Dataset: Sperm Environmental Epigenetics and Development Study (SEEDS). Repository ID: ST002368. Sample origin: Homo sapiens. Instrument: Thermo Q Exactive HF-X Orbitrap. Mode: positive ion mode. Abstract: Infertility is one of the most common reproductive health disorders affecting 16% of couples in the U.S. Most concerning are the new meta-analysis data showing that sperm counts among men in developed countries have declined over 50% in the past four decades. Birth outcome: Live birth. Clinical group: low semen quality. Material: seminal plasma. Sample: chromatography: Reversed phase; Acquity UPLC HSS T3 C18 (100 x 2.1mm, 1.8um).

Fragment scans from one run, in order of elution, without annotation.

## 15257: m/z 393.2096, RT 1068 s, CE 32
393.206   100, 349.404   1, 302.756   1, 270.277   2, 233.125   1, 149.059   2, 82.944   1, 80.948   3

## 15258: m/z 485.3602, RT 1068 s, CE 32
467.340   48, 313.955   61, 269.964   25, 219.065   100, 90.977   25, 80.948   40, 64.978   22, 53.926   17

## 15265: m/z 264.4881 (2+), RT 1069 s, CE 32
289.917   15, 243.465   18, 236.956   17, 236.457   39, 234.963   14, 234.460   41, 229.449   12, 227.952   31, 227.452   100, 220.445   27, 210.882   12, 209.880   11, 146.974   19, 74.938   13

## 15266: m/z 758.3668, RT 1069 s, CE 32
598.886   4, 185.076   16, 184.074   100, 184.036   5, 125.001   7, 86.097   11

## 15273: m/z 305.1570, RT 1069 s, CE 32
305.158   100, 290.962   15, 242.905   6, 234.899   9, 230.865   5, 220.884   53, 219.875   15, 218.868   40, 216.890   5, 203.880   11, 202.873   35, 201.865   15, 67.935   12, 51.940   7

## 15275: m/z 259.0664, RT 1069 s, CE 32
245.051   100, 231.039   5, 227.050   8, 219.876   17, 218.868   18, 215.040   99, 213.029   5, 201.865   9, 201.023   8, 197.030   16, 185.030   30, 183.016   5, 167.019   10, 67.935   5

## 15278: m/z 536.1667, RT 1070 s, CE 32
503.106   8, 415.038   18, 359.028   8, 344.976   17, 299.061   100, 281.051   23, 262.253   31, 239.095   8, 225.043   6, 223.064   7, 167.055   25, 149.045   23, 91.058   8, 73.047   14

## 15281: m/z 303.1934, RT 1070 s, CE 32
288.973   21, 275.853   24, 274.905   100, 271.152   17, 256.890   28, 244.890   58, 232.895   31, 230.878   28, 218.891   74, 217.882   17, 216.873   63, 202.884   17, 201.888   19, 200.878   62

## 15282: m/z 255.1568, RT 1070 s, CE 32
241.038   48, 230.892   26, 227.023   24, 223.094   35, 216.892   28, 213.889   17, 212.880   62, 199.134   17, 196.957   32, 125.025   15, 105.034   18, 98.984   17, 87.080   100, 76.933   46

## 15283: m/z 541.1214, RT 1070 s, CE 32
541.120   100, 302.802   2, 131.099   1, 122.936   1

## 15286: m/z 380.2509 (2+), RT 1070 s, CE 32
371.744   33, 371.247   17, 370.745   47, 293.152   16, 264.272   9, 259.001   12, 256.004   14, 184.074   100, 124.999   7, 104.107   9, 100.112   16, 93.070   8, 86.096   20, 57.070   7

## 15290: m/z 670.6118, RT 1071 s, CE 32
670.618   100, 302.791   17, 246.815   8, 79.031   9

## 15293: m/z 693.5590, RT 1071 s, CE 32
693.561   100, 325.213   69, 302.791   26, 251.248   20, 238.947   22, 198.917   22, 184.074   25

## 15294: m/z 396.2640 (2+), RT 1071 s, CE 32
496.244   6, 380.751   10, 380.252   6, 371.745   44, 371.246   33, 370.745   16, 300.159   8, 294.160   13, 293.655   5, 293.152   27, 264.268   5, 259.003   7, 184.074   100, 86.097   13

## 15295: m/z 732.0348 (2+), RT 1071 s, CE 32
732.040   32, 523.262   9, 522.264   17, 521.268   14, 520.509   9, 502.498   8, 472.785   6, 472.284   12, 280.263   5, 264.268   10, 185.077   6, 184.073   100, 125.000   6, 104.107   14

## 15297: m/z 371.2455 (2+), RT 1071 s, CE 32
362.260   11, 322.952   16, 311.294   10, 310.933   7, 304.942   20, 293.651   6, 293.153   19, 292.924   6, 286.933   6, 264.269   6, 202.874   12, 184.074   100, 125.000   7, 86.096   15

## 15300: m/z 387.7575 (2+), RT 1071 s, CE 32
496.244   7, 372.246   15, 371.746   39, 371.249   24, 370.738   8, 300.158   6, 294.156   14, 293.654   8, 293.152   22, 264.267   7, 259.002   12, 184.074   100, 125.000   7, 86.096   15

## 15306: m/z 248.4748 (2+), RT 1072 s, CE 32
289.918   37, 236.456   44, 235.020   25, 234.033   31, 233.152   36, 227.953   62, 227.452   100, 220.444   49, 189.007   33, 188.021   52, 159.067   87, 146.975   52, 99.044   29, 96.938   27

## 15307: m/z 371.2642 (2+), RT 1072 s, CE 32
371.261   30, 362.260   10, 322.952   18, 310.932   10, 304.941   17, 294.158   5, 293.152   18, 264.269   7, 259.001   5, 218.867   5, 202.873   10, 184.074   100, 124.999   6, 86.097   17

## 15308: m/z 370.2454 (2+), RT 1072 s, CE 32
434.180   10, 370.246   100, 324.946   7, 322.951   28, 311.295   50, 310.932   11, 304.941   25, 264.267   15, 256.004   46, 220.886   10, 202.874   16, 184.073   60, 93.070   8, 86.097   12

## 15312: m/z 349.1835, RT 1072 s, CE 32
349.183   100, 320.960   7, 302.947   4, 272.982   4, 218.888   3, 216.873   4, 200.879   4

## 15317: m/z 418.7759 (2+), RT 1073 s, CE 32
387.758   8, 381.249   7, 380.755   16, 380.249   9, 372.747   6, 372.243   18, 371.746   34, 371.246   28, 294.158   12, 293.151   17, 259.003   11, 184.073   100, 86.097   11, 71.086   6

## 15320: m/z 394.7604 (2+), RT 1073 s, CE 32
493.249   7, 434.169   7, 386.260   10, 379.250   9, 370.246   100, 369.748   22, 369.247   10, 264.268   8, 256.004   27, 247.129   4, 184.074   20, 95.086   4, 93.070   7, 86.096   7

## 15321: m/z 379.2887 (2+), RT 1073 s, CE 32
434.179   12, 372.279   14, 370.741   27, 370.247   100, 369.748   22, 363.280   19, 264.267   10, 256.003   45, 184.073   35, 104.107   13, 95.085   12, 93.070   13, 86.096   15, 81.070   10

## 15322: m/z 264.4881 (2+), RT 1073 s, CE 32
289.919   14, 243.464   15, 236.956   12, 236.457   41, 234.960   14, 234.459   42, 229.451   9, 227.952   33, 227.452   100, 220.444   21, 209.878   9, 146.975   19, 96.937   10, 74.937   10

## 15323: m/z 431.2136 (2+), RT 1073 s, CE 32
469.191   10, 431.210   100, 415.228   11, 414.747   11, 407.710   21, 371.253   16, 311.295   53, 272.991   13, 256.001   11, 184.073   49, 104.107   15, 102.092   10, 90.977   10, 90.596   10

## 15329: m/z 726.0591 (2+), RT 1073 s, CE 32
667.486   15, 666.484   84, 543.494   22, 542.491   100, 146.982   28

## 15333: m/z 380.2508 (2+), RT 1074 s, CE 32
496.245   16, 371.746   32, 371.251   21, 370.748   52, 259.001   13, 256.003   15, 184.074   100, 140.187   12, 125.001   14, 100.112   46, 86.096   22, 81.236   12

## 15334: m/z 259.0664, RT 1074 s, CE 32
245.051   100, 231.035   5, 227.053   9, 219.874   15, 218.868   18, 215.040   96, 213.026   5, 201.865   9, 201.027   9, 197.029   13, 185.030   28, 183.016   6, 167.019   9, 67.935   4

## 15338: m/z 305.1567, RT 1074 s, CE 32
305.158   100, 290.962   15, 242.905   7, 234.899   8, 221.885   5, 220.884   56, 219.875   16, 218.868   43, 216.889   5, 203.880   12, 202.873   37, 201.865   15, 67.935   13, 51.940   8

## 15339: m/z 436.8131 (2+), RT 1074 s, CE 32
436.813   12, 428.309   13, 427.808   30, 427.313   21, 426.803   5, 294.155   9, 293.151   15, 264.268   9, 259.001   11, 184.074   100, 169.151   6, 125.000   8, 104.107   6, 86.096   17

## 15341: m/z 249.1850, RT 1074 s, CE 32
249.186   100, 236.958   2, 235.026   2, 233.154   8, 227.953   3, 189.009   3, 173.020   1, 163.041   1, 147.991   4, 146.975   2, 116.986   1, 115.075   1, 96.937   2, 57.936   1

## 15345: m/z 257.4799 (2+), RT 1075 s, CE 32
227.453   21, 224.987   28, 219.879   17, 218.882   38, 217.886   40, 214.966   13, 210.971   100, 202.885   34, 196.956   75, 194.976   39, 182.942   17, 180.962   65, 140.067   16, 125.026   35

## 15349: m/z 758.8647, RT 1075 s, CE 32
598.888   14, 439.918   12, 307.797   9, 184.074   100, 113.995   7, 86.097   9

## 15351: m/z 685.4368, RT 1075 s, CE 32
685.434   100, 184.073   20, 155.577   2, 86.096   3, 76.163   2, 76.155   3, 54.850   1

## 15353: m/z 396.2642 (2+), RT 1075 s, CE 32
496.248   7, 387.760   6, 380.747   11, 371.745   45, 371.247   29, 370.744   21, 311.209   10, 300.161   7, 294.159   11, 293.151   23, 264.270   7, 259.001   8, 184.074   100, 86.097   13

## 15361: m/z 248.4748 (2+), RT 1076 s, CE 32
289.916   25, 236.456   31, 234.029   42, 227.951   26, 227.451   100, 220.444   48, 217.009   30, 188.022   80, 186.008   30, 159.065   74, 147.992   30, 146.975   34, 116.984   27, 115.074   25

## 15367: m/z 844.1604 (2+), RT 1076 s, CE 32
844.155   47, 635.388   10, 634.392   18, 633.389   13, 632.635   9, 614.623   8, 528.846   6, 528.348   10, 519.341   5, 392.388   5, 264.268   7, 185.077   5, 184.074   100, 125.000   6

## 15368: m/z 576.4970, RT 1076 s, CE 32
576.497   100, 302.803   2, 183.857   1, 144.112   1, 77.938   1, 64.059   1, 64.050   3

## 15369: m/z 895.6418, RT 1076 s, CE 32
837.684   89, 778.943   3, 778.609   64, 654.872   3, 654.615   100, 614.626   3, 264.270   5, 146.982   27, 104.107   4, 93.069   4, 86.096   29, 71.073   4

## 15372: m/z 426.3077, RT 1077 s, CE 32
366.194   33, 256.004   83, 221.933   17, 184.073   100, 129.013   17, 113.062   20, 58.032   16, 54.896   19

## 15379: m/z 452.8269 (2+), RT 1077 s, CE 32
608.375   6, 443.823   6, 437.316   5, 436.813   13, 428.310   17, 427.808   41, 427.308   25, 426.802   6, 294.158   15, 293.152   18, 264.269   7, 259.002   11, 184.074   100, 86.097   11

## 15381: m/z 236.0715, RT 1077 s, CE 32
221.954   16, 207.968   20, 176.022   39, 175.997   17, 174.007   79, 130.944   23, 127.967   17, 125.972   44, 108.959   22, 107.962   100, 106.964   16, 106.944   17, 83.930   16, 51.940   18

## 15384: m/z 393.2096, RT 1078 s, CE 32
393.208   100, 384.752   2, 266.984   2, 184.075   6, 149.061   2, 86.095   1

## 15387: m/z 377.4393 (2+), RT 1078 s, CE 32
358.413   27, 349.905   47, 349.407   100, 348.912   18, 340.897   14, 340.402   38, 321.375   12, 316.959   24, 310.971   13, 298.951   13, 296.951   29, 278.943   23, 260.934   13, 202.874   14

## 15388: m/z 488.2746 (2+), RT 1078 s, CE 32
901.561   36, 464.781   35, 441.234   35, 250.255   100, 243.904   31, 184.076   89, 153.553   34, 92.725   36

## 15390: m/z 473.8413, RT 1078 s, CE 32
427.806   21, 427.307   20, 426.808   14, 426.301   24, 302.809   12, 294.159   16, 263.111   10, 257.135   9, 184.074   100, 86.097   16, 53.896   9

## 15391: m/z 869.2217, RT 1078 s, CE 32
869.225   100, 467.990   11, 335.319   12, 264.266   21, 184.074   35, 146.982   14, 104.107   19, 95.084   9, 86.097   30

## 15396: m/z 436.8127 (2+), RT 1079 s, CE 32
608.369   5, 436.808   8, 428.311   14, 427.805   26, 427.311   22, 426.806   6, 294.156   9, 293.152   15, 264.267   6, 259.002   12, 185.077   6, 184.109   7, 184.074   100, 86.096   16

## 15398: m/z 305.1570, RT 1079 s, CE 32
305.158   100, 290.963   17, 242.906   8, 234.899   10, 221.885   6, 220.884   56, 219.875   17, 218.868   42, 216.890   7, 203.879   11, 202.873   35, 201.865   18, 67.935   15, 51.940   8

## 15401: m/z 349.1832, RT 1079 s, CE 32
349.183   100, 338.973   1, 320.960   7, 302.944   4, 272.985   6, 228.873   1, 218.893   4, 216.873   4, 200.879   5, 199.867   1, 139.016   2, 82.943   1, 74.956   1, 64.978   1

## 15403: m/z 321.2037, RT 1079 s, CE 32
307.946   16, 306.941   100, 289.182   17, 288.933   17, 222.882   83, 221.884   26, 220.871   45, 206.889   92, 205.881   17, 204.873   66, 203.864   17, 202.885   16, 188.878   50, 70.942   20

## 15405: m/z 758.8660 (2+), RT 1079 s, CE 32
918.849   12, 917.836   17, 755.862   9, 613.893   17, 599.888   29, 598.892   74, 596.898   33, 594.898   10, 584.911   12, 453.930   10, 439.919   27, 405.872   13, 185.076   9, 184.074   100

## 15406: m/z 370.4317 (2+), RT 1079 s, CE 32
342.892   13, 342.403   13, 336.970   19, 335.396   15, 324.946   27, 322.952   100, 311.294   99, 310.932   50, 304.941   93, 292.924   20, 286.933   17, 220.884   25, 218.868   28, 202.873   58

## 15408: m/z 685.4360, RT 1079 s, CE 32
685.435   100, 302.823   2, 292.243   2, 184.073   5, 166.162   1

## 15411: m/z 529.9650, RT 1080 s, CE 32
487.056   49, 302.777   100, 235.173   61, 219.175   60, 209.243   51

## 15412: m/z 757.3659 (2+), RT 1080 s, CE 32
916.835   10, 771.871   7, 612.904   24, 599.887   11, 598.889   51, 596.892   11, 594.894   14, 453.928   8, 439.919   15, 405.877   11, 374.729   7, 303.806   8, 185.076   10, 184.074   100

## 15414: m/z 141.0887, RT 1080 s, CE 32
130.983   9, 127.035   100, 127.016   34, 116.966   11, 114.092   7, 113.019   68, 112.957   6, 110.941   11, 109.023   4, 97.932   5, 95.009   21, 80.945   12, 79.014   5, 64.936   5

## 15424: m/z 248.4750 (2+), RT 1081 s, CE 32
236.457   51, 234.029   40, 233.155   32, 227.952   29, 227.452   100, 220.444   45, 217.009   21, 189.006   35, 188.022   74, 186.006   26, 159.065   78, 147.991   44, 146.975   29, 96.938   21

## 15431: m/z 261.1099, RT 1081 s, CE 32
247.050   35, 229.120   15, 220.879   100, 219.875   31, 218.870   27, 217.040   36, 202.870   35, 201.867   14, 133.975   17, 116.984   15, 84.938   16, 67.935   28, 51.940   15

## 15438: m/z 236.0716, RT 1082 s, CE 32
207.966   17, 193.999   14, 189.957   16, 176.022   38, 175.997   20, 174.006   77, 130.943   14, 127.968   15, 125.972   34, 108.959   20, 107.962   100, 105.033   16, 83.930   22, 51.940   17

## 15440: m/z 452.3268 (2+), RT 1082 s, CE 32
608.369   6, 443.822   7, 436.813   14, 427.808   54, 427.310   27, 426.808   23, 300.159   6, 294.160   14, 293.656   6, 293.152   21, 264.270   6, 259.000   10, 184.074   100, 86.096   12

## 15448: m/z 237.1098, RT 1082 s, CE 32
223.063   78, 222.954   14, 209.030   15, 207.067   19, 191.024   18, 150.989   14, 148.974   12, 122.974   11, 120.958   11, 108.959   100, 106.944   50, 76.932   12, 73.046   13, 71.049   29

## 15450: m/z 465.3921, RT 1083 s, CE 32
465.389   100, 423.135   14, 405.125   11, 302.822   7, 232.076   9, 80.948   6

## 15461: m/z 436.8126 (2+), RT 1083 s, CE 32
787.273   13, 436.812   26, 427.807   29, 427.310   26, 302.777   16, 293.153   16, 184.073   100, 86.096   24

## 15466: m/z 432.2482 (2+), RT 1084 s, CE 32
550.326   5, 479.333   21, 478.329   100, 419.257   12, 386.165   6, 190.002   5, 189.006   6, 184.074   45, 169.977   5, 163.016   19, 155.962   11, 140.984   6, 125.000   18, 86.096   50

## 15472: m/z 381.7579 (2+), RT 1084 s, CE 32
397.767   8, 381.758   57, 374.296   9, 261.638   13, 258.996   8, 235.022   10, 184.074   100, 131.000   9, 105.033   12, 100.112   15, 98.130   8, 86.096   15, 69.122   6, 57.736   7

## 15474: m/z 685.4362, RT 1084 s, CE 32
685.437   100, 237.677   2, 194.840   2, 184.073   5, 76.163   2, 76.154   3

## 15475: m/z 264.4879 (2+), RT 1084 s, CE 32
289.918   15, 243.465   16, 236.956   14, 236.457   41, 234.959   14, 234.460   44, 229.449   9, 227.952   34, 227.451   100, 220.444   24, 209.878   8, 146.975   17, 128.964   9, 96.938   9

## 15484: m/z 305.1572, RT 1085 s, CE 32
305.158   100, 290.962   17, 242.905   8, 234.900   9, 221.885   6, 220.884   61, 219.875   16, 218.868   46, 216.890   6, 203.880   12, 202.873   39, 201.866   16, 67.935   14, 51.940   8

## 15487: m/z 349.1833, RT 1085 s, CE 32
349.183   100, 338.966   1, 320.959   8, 302.947   6, 272.982   6, 268.987   1, 228.873   1, 218.891   5, 216.873   4, 200.880   5, 199.872   1, 139.015   1, 67.935   1, 51.940   1

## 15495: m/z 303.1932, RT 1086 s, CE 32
275.849   17, 274.905   100, 260.889   18, 257.842   17, 256.893   28, 244.889   67, 232.897   32, 226.880   22, 218.890   84, 217.883   20, 216.873   77, 201.885   21, 200.879   62, 199.874   25

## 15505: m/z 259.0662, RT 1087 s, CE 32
245.051   97, 231.038   6, 227.050   8, 219.877   18, 218.868   24, 215.040   100, 213.027   5, 201.863   10, 201.025   8, 197.029   13, 185.030   28, 183.018   7, 167.018   8, 67.935   5

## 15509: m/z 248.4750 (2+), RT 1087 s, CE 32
236.458   34, 234.029   40, 233.155   28, 229.449   24, 227.953   40, 227.452   100, 220.446   39, 189.006   22, 188.024   67, 186.008   22, 159.065   62, 147.991   43, 146.974   26, 99.044   20

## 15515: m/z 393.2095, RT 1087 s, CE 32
393.207   100, 377.078   2, 353.180   3, 349.403   2, 334.785   2, 302.798   2, 266.983   2, 184.073   3, 149.059   2

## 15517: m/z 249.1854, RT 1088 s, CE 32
249.186   100, 236.962   1, 233.154   8, 227.953   2, 209.879   2, 193.995   1, 189.008   3, 163.039   1, 161.096   1, 147.991   2, 146.975   3, 116.985   1, 115.075   1, 96.938   1

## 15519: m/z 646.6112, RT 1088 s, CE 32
646.612   100, 628.562   1, 466.245   3, 465.238   1, 286.992   2, 181.956   1, 64.950   1

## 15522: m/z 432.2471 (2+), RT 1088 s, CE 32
550.319   7, 479.332   24, 478.329   100, 419.258   13, 386.162   9, 190.006   6, 184.073   43, 181.026   6, 169.980   6, 163.016   19, 155.963   9, 125.001   17, 86.097   47, 80.948   8

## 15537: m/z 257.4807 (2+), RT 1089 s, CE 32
243.000   18, 227.451   24, 224.988   32, 219.879   18, 218.883   41, 217.882   34, 210.973   100, 202.886   61, 197.958   16, 196.956   75, 194.977   40, 180.962   86, 125.026   34, 80.948   25

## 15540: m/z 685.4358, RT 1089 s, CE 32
685.435   100, 184.073   2, 148.842   1

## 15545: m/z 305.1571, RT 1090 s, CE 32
305.158   100, 290.963   15, 242.905   9, 234.899   9, 221.885   7, 220.884   59, 219.875   16, 218.868   44, 216.890   5, 203.880   11, 202.873   39, 201.866   16, 67.935   14, 51.940   8

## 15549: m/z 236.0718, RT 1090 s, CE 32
208.047   15, 207.969   18, 176.023   31, 175.999   17, 174.006   71, 130.943   20, 127.968   15, 125.971   28, 108.959   24, 107.962   100, 106.964   16, 105.034   12, 83.930   13, 51.940   18

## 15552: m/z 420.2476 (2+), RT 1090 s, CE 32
479.328   21, 478.329   100, 362.165   19, 302.800   9, 189.008   8, 184.074   37, 169.977   8, 163.015   18, 155.961   12, 149.059   9, 149.025   8, 125.000   17, 86.096   46, 71.086   9

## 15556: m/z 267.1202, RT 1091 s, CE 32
252.982   8, 238.967   52, 234.972   13, 220.957   62, 134.959   4, 124.974   9, 120.980   17, 118.964   18, 116.947   6, 106.964   100, 104.948   44, 92.948   8, 91.940   8, 74.937   8

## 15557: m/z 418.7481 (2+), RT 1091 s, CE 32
478.330   100, 390.935   30, 359.165   76, 296.951   18, 212.974   22, 184.075   28, 183.639   17, 163.016   32, 149.023   96, 125.001   27, 107.049   26, 86.096   51, 85.100   34, 71.086   60

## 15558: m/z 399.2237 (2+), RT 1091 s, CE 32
479.330   18, 478.328   69, 362.167   25, 337.207   32, 319.195   100, 270.638   12, 142.941   18, 125.001   12, 123.117   13, 105.034   14, 86.097   30, 81.070   16, 71.086   18, 57.071   15

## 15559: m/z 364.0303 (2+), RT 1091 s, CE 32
336.932   100, 335.941   9, 318.917   27, 317.996   8, 302.821   5, 269.970   16, 220.884   14, 218.869   37, 216.893   6, 210.884   5, 202.874   20, 199.892   6, 90.977   9, 60.888   5

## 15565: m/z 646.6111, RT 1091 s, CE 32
466.238   100, 286.994   61, 264.266   73

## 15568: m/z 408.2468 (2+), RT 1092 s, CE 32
502.327   11, 479.333   21, 478.329   100, 419.256   11, 339.167   8, 338.165   47, 337.166   14, 190.004   11, 189.006   8, 184.074   21, 174.990   7, 163.016   17, 125.000   14, 86.097   43

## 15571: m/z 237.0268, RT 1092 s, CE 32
223.064   87, 222.955   18, 209.034   15, 207.067   18, 191.020   20, 161.009   11, 150.990   14, 148.973   13, 108.959   100, 106.944   45, 94.942   12, 76.932   11, 73.047   16, 71.049   27

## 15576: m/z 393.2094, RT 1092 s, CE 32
393.207   100, 302.807   2, 272.047   1, 266.981   2
